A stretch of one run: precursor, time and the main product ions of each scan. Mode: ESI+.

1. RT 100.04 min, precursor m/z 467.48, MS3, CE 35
```text
155.1019:17
169.3316:6
201.1857:4
215.1241:68
232.6801:9
295.2859:57
313.0251:38
341.2564:6
395.4142:2
451.4601:100
```

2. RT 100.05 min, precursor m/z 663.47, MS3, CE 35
```text
495.2766:8
551.3847:46
607.3228:100
```

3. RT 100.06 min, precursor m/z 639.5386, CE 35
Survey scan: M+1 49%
```text
389.3168:6
406.9802:4
411.4839:24
429.0740:7
439.4244:7
467.5009:100
485.1776:28
611.4017:3
621.6384:6
```

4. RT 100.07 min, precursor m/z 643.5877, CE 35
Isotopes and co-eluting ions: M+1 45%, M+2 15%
```text
359.9208:41
364.3198:34
441.0317:39
477.3954:70
489.1813:58
562.5508:99
573.4937:69
589.7261:37
594.1890:38
625.4907:100
```

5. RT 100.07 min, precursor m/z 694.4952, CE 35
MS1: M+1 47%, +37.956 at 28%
```text
378.8641:2
525.1013:2
607.5774:10
663.4409:100
```

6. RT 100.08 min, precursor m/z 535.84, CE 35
```text
361.2095:19
392.2831:18
403.1464:34
409.2238:20
448.4355:20
463.5361:20
475.4705:36
504.1429:37
517.2780:100
518.3154:41
```

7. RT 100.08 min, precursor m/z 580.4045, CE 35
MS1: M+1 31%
```text
257.2567:16
332.1364:31
383.3350:23
400.6514:100
401.3670:25
480.9201:22
544.1754:14
547.4970:14
562.1172:54
563.0369:27
```

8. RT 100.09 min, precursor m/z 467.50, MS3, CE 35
```text
155.0685:12
200.6293:7
210.6069:6
215.2428:69
233.1702:14
251.2939:6
295.3076:19
313.2567:22
411.2056:10
451.4364:100
```

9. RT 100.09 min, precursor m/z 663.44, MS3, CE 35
```text
495.3575:5
551.3262:51
607.3050:100
```

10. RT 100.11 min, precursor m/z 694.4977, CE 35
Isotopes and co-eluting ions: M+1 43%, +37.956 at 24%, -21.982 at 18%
```text
580.3763:2
607.4892:6
622.5639:5
663.4454:100
```

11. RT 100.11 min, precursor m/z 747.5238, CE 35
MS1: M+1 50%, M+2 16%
```text
243.8929:8
547.3829:12
607.5685:8
611.0958:11
612.1741:27
663.4395:100
677.4273:9
716.6635:9
729.3293:33
730.6188:24
```

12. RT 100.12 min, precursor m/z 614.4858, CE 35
```text
265.1320:4
315.0370:4
327.3535:3
353.3277:5
375.1323:3
415.2293:15
479.0505:5
553.4773:3
596.6609:19
597.4595:100
```

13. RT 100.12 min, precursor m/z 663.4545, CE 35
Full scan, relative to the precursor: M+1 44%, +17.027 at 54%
```text
495.2829:2
496.4008:2
551.4888:18
552.4257:32
607.2994:26
608.3384:100
646.1935:4
```

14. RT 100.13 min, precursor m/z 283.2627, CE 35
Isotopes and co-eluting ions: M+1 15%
```text
94.9749:7
109.1169:8
114.9087:5
135.0376:8
149.0393:14
185.0339:6
237.2459:4
247.1578:50
265.1934:100
267.7981:5
```

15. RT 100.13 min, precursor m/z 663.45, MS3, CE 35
```text
495.2581:4
551.4088:46
607.3836:100
```

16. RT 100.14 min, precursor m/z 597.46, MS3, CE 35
```text
223.3752:38
293.2252:25
353.2296:54
371.4056:49
415.2874:48
509.4526:26
513.8135:81
553.6053:100
568.8351:33
579.6336:37
```

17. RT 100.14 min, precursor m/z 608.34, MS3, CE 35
```text
495.3090:20
496.3831:24
551.3554:50
552.3633:100
```

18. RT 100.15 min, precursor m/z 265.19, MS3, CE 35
```text
109.2501:9
121.3427:10
123.2085:17
124.6535:7
135.0520:13
137.1310:7
150.4086:9
153.1172:7
221.2519:6
247.2655:100
```

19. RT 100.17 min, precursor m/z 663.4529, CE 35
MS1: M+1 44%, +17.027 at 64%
```text
495.2369:6
551.3645:67
607.3574:100
```

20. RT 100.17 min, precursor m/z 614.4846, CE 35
```text
315.0466:6
359.1951:5
375.0485:8
397.1502:5
415.2564:17
479.0968:5
491.2950:5
547.4200:5
596.8736:47
597.5486:100
```

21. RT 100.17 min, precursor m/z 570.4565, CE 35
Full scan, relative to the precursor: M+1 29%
```text
198.0269:2
315.1899:5
354.0817:4
367.7888:4
371.1894:8
481.5626:2
529.0287:3
535.2562:5
552.0336:4
553.2920:100
```

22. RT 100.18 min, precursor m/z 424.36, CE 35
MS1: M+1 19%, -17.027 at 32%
```text
389.0976:2
406.1114:5
407.3496:100
```

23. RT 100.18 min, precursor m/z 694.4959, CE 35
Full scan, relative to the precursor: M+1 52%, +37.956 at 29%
```text
333.2033:5
608.3810:10
660.5511:2
663.3715:32
664.4778:100
```

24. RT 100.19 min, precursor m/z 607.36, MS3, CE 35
```text
495.3122:24
551.2958:100
```

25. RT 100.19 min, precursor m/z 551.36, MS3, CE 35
```text
439.6528:4
495.3233:100
```

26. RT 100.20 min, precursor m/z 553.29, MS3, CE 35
```text
221.0744:36
265.2147:12
283.0880:38
315.3674:38
327.3010:10
371.2240:100
377.4703:12
420.9627:12
475.4244:25
509.1380:39
```

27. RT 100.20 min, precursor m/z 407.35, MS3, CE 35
```text
133.1256:50
213.1372:7
239.1456:100
257.0205:28
300.9898:16
```

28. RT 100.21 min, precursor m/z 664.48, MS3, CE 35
```text
496.4824:3
551.3760:28
552.3286:44
607.4647:15
608.4067:100
```

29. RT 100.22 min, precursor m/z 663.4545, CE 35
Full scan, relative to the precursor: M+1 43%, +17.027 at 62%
```text
495.3206:8
551.3777:53
607.3410:100
```

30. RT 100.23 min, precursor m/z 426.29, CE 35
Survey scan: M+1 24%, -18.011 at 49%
```text
130.9099:21
153.1035:13
156.9437:12
206.9577:18
294.0948:15
313.2535:17
329.1243:17
381.8623:19
408.2729:100
409.2072:14
```

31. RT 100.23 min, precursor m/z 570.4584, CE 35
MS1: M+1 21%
```text
177.0107:2
270.8555:2
331.0897:3
371.3278:8
503.4095:3
534.8882:3
539.2315:3
551.5524:2
553.2949:100
```

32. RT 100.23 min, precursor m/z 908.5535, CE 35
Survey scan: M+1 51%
```text
341.9566:8
433.2649:11
477.5176:14
743.1431:5
786.9669:14
787.5703:51
842.7186:12
847.3754:5
859.1674:10
891.3214:100
```

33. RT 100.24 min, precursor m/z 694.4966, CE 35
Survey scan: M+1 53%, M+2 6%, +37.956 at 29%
```text
607.2347:6
608.2121:8
660.6895:2
663.3658:56
664.4127:100
```

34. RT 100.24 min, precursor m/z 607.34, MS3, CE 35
```text
495.3276:41
551.3931:100
```

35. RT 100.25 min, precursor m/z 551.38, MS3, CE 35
```text
495.3164:100
```

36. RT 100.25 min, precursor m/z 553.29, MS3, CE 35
```text
177.0474:16
221.0213:15
271.2071:19
309.1888:8
315.1917:60
353.1522:15
371.3540:100
465.4512:15
509.3594:20
534.7326:16
```

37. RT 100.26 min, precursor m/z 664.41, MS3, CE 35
```text
496.4507:8
552.0986:39
607.4990:23
608.4887:100
```

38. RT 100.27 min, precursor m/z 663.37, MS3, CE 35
```text
221.6918:2
293.5471:7
551.3542:45
607.4828:100
```

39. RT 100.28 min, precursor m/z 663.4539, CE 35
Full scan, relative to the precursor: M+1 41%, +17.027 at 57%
```text
495.3126:5
551.3787:43
607.3936:100
```

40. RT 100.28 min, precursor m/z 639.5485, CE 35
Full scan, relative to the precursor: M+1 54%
```text
371.2543:14
389.3538:18
406.9298:9
411.5020:47
429.0491:11
467.5260:100
485.0959:28
603.0318:5
611.6180:12
621.5604:32
```

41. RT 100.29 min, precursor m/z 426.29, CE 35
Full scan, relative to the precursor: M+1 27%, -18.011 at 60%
```text
148.0181:10
173.0851:14
307.1395:28
313.1886:10
331.7367:28
369.4389:10
385.2185:13
395.2347:33
408.5002:100
409.3893:60
```

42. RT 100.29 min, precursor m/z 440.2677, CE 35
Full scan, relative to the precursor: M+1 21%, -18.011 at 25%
```text
136.8751:37
171.8419:20
271.3087:17
311.1734:25
322.1384:19
363.9310:16
379.4195:19
408.2799:32
421.8170:81
422.4380:100
```

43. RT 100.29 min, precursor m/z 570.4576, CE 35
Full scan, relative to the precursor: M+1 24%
```text
177.0340:3
264.9184:2
271.2270:2
315.1334:4
371.2244:6
509.3734:4
520.4365:2
521.5133:3
539.2223:2
553.2297:100
```

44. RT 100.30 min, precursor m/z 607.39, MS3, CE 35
```text
495.3675:36
551.3224:100
```

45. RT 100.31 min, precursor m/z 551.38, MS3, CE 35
```text
495.2286:100
```

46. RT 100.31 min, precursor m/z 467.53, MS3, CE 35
```text
215.2383:5
233.0262:5
313.3176:33
451.7397:100
```

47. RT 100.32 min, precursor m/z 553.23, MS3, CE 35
```text
177.1486:7
220.8177:7
271.1581:8
309.2056:17
327.2005:12
353.3300:7
356.2666:10
371.1785:100
452.2966:23
465.4279:17
```

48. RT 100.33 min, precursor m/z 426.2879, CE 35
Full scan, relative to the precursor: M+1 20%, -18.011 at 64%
```text
239.1966:10
334.3081:11
339.2072:11
373.2836:11
379.8919:11
384.9982:11
393.0509:11
407.6660:20
408.3163:100
409.3033:47
```

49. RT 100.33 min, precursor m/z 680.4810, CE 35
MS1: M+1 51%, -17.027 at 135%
```text
293.0763:14
334.0430:17
336.2617:17
590.5170:16
595.3044:20
643.0046:19
644.0048:25
644.7943:12
649.6624:12
662.8387:100
```

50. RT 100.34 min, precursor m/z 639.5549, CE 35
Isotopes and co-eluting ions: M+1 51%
```text
302.7309:12
369.2476:13
371.1528:33
388.7200:13
389.3423:47
406.9867:15
429.0182:12
485.1482:42
611.6100:31
621.6071:100
```

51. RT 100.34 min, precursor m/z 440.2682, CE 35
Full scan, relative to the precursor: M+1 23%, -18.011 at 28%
```text
243.2442:11
277.1784:15
327.7750:10
339.2946:15
353.2685:12
405.4199:13
408.3464:49
409.2991:30
422.2769:100
423.3282:22
```

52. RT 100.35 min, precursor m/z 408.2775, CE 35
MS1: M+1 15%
```text
183.0914:7
323.2326:10
329.1478:11
348.1583:12
359.1804:42
363.3720:53
377.1895:100
390.2789:89
391.2432:12
399.9373:21
```

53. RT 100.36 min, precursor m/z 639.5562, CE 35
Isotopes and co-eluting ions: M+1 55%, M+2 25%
```text
369.2596:9
371.4597:29
389.3543:49
406.9232:25
411.4395:28
485.2221:16
487.5035:12
611.5964:49
621.4909:100
622.5071:17
```

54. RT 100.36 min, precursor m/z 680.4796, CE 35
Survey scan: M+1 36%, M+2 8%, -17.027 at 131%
```text
358.7711:12
399.7067:36
469.4719:12
513.5989:28
546.1289:14
559.9233:43
595.2391:12
631.0246:100
661.6956:30
663.1941:49
```

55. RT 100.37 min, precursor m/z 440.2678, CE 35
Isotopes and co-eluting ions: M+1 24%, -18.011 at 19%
```text
263.2155:9
277.3080:9
353.3049:14
384.1143:20
391.2080:18
404.0114:9
404.8812:9
409.3517:34
422.2318:100
423.3629:29
```

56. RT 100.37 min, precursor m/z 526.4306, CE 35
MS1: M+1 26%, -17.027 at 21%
```text
315.1478:4
327.2820:6
509.2964:100
```

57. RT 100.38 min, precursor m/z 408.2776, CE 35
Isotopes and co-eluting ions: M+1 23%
```text
142.9929:16
164.1288:16
205.2509:17
285.2491:12
337.1050:20
343.1131:15
363.3478:72
373.1534:16
376.8187:79
377.4546:100
```

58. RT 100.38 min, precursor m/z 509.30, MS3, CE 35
```text
177.1235:7
183.0292:7
221.1466:13
238.9658:7
271.1469:16
283.4404:6
309.0044:14
315.1307:45
327.2626:100
421.2527:14
```

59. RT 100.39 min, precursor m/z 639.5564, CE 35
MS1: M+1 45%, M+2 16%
```text
357.0545:14
389.3562:41
411.2654:24
429.1414:22
467.5530:82
561.1094:18
606.9572:14
611.6019:28
621.6005:100
622.6920:11
```

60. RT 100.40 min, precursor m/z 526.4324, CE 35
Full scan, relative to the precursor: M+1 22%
```text
315.0298:2
327.2875:7
508.1586:4
509.3762:100
```

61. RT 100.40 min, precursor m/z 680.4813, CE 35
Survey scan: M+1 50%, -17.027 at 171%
```text
334.3872:20
521.0183:29
545.5251:21
559.4019:20
621.6622:19
634.3043:17
648.8922:24
661.8515:54
662.7156:100
663.5433:46
```

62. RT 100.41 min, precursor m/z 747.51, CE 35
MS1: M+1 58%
```text
416.1935:19
506.9780:21
547.3984:19
611.8126:18
612.4671:29
663.4763:72
701.2713:18
715.3854:21
729.4553:100
730.2460:77
```

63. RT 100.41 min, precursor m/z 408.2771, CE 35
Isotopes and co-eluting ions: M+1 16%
```text
141.1175:7
193.1051:6
271.1428:6
330.2371:6
341.3097:8
363.1948:16
372.8407:18
377.1587:100
390.3987:47
391.1950:16
```

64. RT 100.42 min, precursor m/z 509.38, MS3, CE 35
```text
177.1271:15
179.3648:12
226.1577:23
227.0213:10
235.0868:12
265.0789:21
283.0866:33
315.0269:54
327.1796:100
465.2454:67
```

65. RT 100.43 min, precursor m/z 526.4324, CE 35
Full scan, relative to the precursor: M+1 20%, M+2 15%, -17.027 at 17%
```text
263.0460:3
309.0546:2
327.2555:13
375.2435:3
421.3157:3
470.0120:3
508.3231:8
509.2890:100
```

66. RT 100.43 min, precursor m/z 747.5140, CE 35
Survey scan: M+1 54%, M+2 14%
```text
351.2123:11
393.3268:16
415.3139:21
455.3382:22
611.2134:11
612.2962:24
663.3177:100
677.8505:15
729.5195:43
730.4537:39
```

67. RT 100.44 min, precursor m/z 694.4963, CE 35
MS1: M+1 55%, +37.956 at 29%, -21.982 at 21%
```text
607.3513:2
608.4642:6
662.7601:2
663.5013:52
664.4772:100
677.2782:4
678.6463:4
```

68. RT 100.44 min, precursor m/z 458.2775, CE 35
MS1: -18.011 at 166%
```text
205.0154:16
277.2025:23
389.3150:30
409.2302:22
412.9414:19
422.6702:11
427.3679:13
439.4207:38
440.5129:100
441.4079:60
```

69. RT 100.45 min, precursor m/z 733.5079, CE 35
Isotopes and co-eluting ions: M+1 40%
```text
307.0870:17
312.9580:14
611.2971:45
612.2867:54
671.2199:9
696.9812:8
699.8633:11
702.1373:8
715.2573:100
716.2153:62
```

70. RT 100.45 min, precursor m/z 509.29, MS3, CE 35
```text
176.8115:8
195.1383:6
223.1405:7
267.3098:8
271.0826:11
315.1628:32
327.3458:100
421.3835:15
465.3347:20
491.1870:7
```

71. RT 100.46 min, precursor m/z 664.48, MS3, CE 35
```text
389.6749:2
496.3133:3
551.3691:8
552.3748:29
607.4960:9
608.3767:100
```

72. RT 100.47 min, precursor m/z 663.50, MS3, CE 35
```text
495.5047:3
551.3426:40
607.2947:100
```

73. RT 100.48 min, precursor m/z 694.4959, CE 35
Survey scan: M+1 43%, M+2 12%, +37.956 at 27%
```text
607.3627:7
663.4591:100
```

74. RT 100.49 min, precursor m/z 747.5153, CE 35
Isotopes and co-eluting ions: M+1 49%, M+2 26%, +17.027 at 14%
```text
441.2230:17
455.9149:24
508.5576:16
571.1837:12
633.5133:15
663.4538:100
667.7352:16
677.7557:10
729.5833:31
730.2044:30
```

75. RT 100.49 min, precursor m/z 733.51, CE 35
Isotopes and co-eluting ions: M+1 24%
```text
501.5983:8
507.2157:16
611.3072:57
612.3079:59
645.8069:7
684.0616:8
697.9441:8
701.1377:6
715.2572:88
716.1898:100
```

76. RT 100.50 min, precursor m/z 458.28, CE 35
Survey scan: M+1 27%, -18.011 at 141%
```text
205.0996:16
327.3785:19
358.4153:13
361.3788:19
369.1891:17
409.1826:40
412.8936:17
414.1630:19
440.3918:99
441.3932:100
```

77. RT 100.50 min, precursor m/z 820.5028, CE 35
```text
355.1932:3
397.2048:4
399.4598:4
520.4395:3
551.2892:6
595.2488:6
612.5125:3
699.2790:65
801.9567:9
803.3029:100
```

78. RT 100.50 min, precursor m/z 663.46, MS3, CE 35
```text
495.4210:7
551.3073:48
607.4113:100
```

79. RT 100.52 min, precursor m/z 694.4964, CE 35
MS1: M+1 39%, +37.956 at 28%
```text
607.0153:3
607.6249:7
663.3958:100
677.7000:3
```

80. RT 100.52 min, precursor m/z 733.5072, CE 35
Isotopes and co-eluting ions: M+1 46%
```text
295.1493:6
329.2932:15
463.4160:11
611.2293:68
612.3580:62
669.4720:6
683.6742:5
701.0902:7
715.2454:100
716.3912:72
```

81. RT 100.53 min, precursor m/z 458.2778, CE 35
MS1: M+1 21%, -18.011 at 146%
```text
207.2212:24
239.1644:28
301.2054:23
331.3610:18
408.4568:27
409.3273:27
427.2760:42
439.4387:99
440.3459:100
441.1965:78
```

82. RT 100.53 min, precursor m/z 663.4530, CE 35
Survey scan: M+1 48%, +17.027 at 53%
```text
496.5898:7
539.3113:2
551.4384:12
552.3505:44
563.6699:2
582.7718:2
597.1686:3
607.3995:10
608.4444:100
615.7520:2
```

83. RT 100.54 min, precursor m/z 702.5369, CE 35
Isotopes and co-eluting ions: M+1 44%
```text
411.2606:22
429.3734:12
463.2993:22
487.0891:23
503.4595:14
567.2066:28
667.3732:15
671.4414:14
684.1634:20
685.3105:100
```

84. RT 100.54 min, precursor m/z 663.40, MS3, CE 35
```text
495.3732:5
551.3456:54
607.3599:100
```

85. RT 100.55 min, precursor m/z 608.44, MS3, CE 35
```text
495.3548:9
496.4278:23
551.2845:28
552.4128:100
```

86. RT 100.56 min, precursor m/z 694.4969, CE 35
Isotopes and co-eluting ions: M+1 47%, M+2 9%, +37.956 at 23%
```text
607.2967:6
663.4539:100
```

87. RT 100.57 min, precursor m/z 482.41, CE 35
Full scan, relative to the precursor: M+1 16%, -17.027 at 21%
```text
283.2187:2
465.2602:100
```

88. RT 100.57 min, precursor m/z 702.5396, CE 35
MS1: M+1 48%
```text
411.1383:18
445.1503:18
463.2466:36
468.9744:18
567.2824:38
641.5118:18
653.2152:19
671.3336:29
684.1102:31
685.3185:100
```

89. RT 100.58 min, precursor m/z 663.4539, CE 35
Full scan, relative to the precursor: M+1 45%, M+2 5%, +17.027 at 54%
```text
495.2885:4
496.3891:4
551.3673:32
552.3671:42
607.3625:54
608.4257:100
646.5281:2
```

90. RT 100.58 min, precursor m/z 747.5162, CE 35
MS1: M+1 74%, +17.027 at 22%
```text
460.5248:27
535.0950:19
548.6376:23
660.3078:42
664.4117:100
690.5947:17
699.4131:34
716.3837:17
730.3972:80
731.4993:40
```

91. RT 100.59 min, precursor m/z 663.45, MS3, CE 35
```text
551.3493:52
607.3942:100
```

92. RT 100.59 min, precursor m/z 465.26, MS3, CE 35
```text
177.0202:21
183.0651:5
226.7976:9
237.2721:5
271.0517:26
283.2100:100
287.0361:8
315.0907:13
377.2324:4
421.1780:5
```

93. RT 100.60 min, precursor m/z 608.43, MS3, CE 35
```text
495.5608:16
496.5099:24
551.3018:28
552.4111:100
```

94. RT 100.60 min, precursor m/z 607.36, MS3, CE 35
```text
323.9276:5
482.1824:4
495.2413:66
551.4695:100
```

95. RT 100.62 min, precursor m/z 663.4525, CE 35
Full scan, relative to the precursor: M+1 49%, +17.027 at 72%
```text
495.3710:3
551.3301:45
607.4357:100
```

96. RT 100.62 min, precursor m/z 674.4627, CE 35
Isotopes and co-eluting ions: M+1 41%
```text
489.2746:8
497.4768:7
522.2485:7
545.0690:100
580.1954:7
600.8666:61
607.4670:8
639.3029:19
656.2161:72
657.1616:60
```

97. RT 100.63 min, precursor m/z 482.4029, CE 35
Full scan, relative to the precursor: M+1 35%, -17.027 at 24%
```text
283.2217:2
465.2680:100
```

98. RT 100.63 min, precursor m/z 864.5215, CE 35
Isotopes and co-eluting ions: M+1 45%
```text
329.1860:4
373.1085:8
401.1558:3
477.1261:7
582.3677:3
658.6877:7
743.3591:52
777.4704:3
803.4539:7
847.3574:100
```

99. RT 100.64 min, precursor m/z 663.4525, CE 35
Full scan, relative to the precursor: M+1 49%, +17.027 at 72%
```text
496.2529:3
551.3414:19
552.3012:42
607.4030:39
608.4439:100
```

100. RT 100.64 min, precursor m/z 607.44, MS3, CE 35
```text
495.3088:25
551.3690:100
```

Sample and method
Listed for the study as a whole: food metagenome, blank sample
MS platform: LTQ-FT (Thermo Fisher Scientific)
Sample: organism: food metagenome; food: Yogurt
Data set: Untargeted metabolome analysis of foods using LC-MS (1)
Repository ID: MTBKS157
